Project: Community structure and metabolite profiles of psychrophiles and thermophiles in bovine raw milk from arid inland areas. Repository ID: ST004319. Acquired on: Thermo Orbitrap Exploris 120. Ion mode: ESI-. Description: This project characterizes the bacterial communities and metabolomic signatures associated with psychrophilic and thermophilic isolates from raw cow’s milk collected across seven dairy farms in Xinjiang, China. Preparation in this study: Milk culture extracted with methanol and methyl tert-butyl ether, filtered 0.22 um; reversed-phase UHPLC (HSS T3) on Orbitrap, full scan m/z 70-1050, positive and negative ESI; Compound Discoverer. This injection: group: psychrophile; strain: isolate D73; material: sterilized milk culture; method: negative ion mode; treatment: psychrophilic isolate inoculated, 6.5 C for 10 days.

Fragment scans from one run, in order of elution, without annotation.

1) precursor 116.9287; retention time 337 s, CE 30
[73.0299,5]
[99.9259,20]
[116.9288,1000]

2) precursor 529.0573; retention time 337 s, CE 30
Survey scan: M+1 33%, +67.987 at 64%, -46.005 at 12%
[74.6582,50]
[270.5321,62]
[529.0577,1000]

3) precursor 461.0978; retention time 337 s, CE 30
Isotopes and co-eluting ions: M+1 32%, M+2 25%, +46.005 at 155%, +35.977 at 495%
[66.9390,62]
[116.9154,67]
[147.0210,65]
[329.0019,274]
[345.9316,66]
[347.0120,107]
[461.0973,1000]

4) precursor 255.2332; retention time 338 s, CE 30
[101.6272,77]
[255.2326,1000]

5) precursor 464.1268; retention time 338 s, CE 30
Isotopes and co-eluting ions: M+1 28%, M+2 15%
[61.9885,1000]
[116.9287,28]
[419.0510,26]

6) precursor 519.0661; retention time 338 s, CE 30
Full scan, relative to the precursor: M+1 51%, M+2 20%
[102.9146,569]
[116.9286,977]
[348.0150,1000]
[349.0109,737]
[412.1140,547]

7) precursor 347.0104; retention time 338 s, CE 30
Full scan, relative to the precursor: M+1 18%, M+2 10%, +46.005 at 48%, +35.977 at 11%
[52.0241,89]
[214.9134,181]
[245.0078,80]
[329.0031,291]
[347.0113,1000]

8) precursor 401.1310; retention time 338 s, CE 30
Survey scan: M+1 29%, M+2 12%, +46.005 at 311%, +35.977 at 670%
[121.1028,15]
[139.0651,16]
[206.7757,13]
[251.0247,49]
[269.0049,12]
[269.0342,1000]
[270.0356,52]
[383.1231,22]

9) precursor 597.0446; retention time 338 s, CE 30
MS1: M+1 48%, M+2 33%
[99.0994,108]
[104.8613,106]
[116.9285,1000]
[241.9964,152]
[571.0914,126]

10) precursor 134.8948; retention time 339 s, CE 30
[134.0477,12]
[134.8672,69]
[134.8949,1000]
[134.9159,6]
[134.9219,6]
[134.9395,6]

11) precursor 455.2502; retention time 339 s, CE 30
[173.7638,89]
[391.2354,1000]
[409.2462,814]
[419.0512,143]

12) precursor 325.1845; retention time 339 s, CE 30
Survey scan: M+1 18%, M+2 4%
[67.0688,5]
[215.2023,5]
[325.1846,1000]
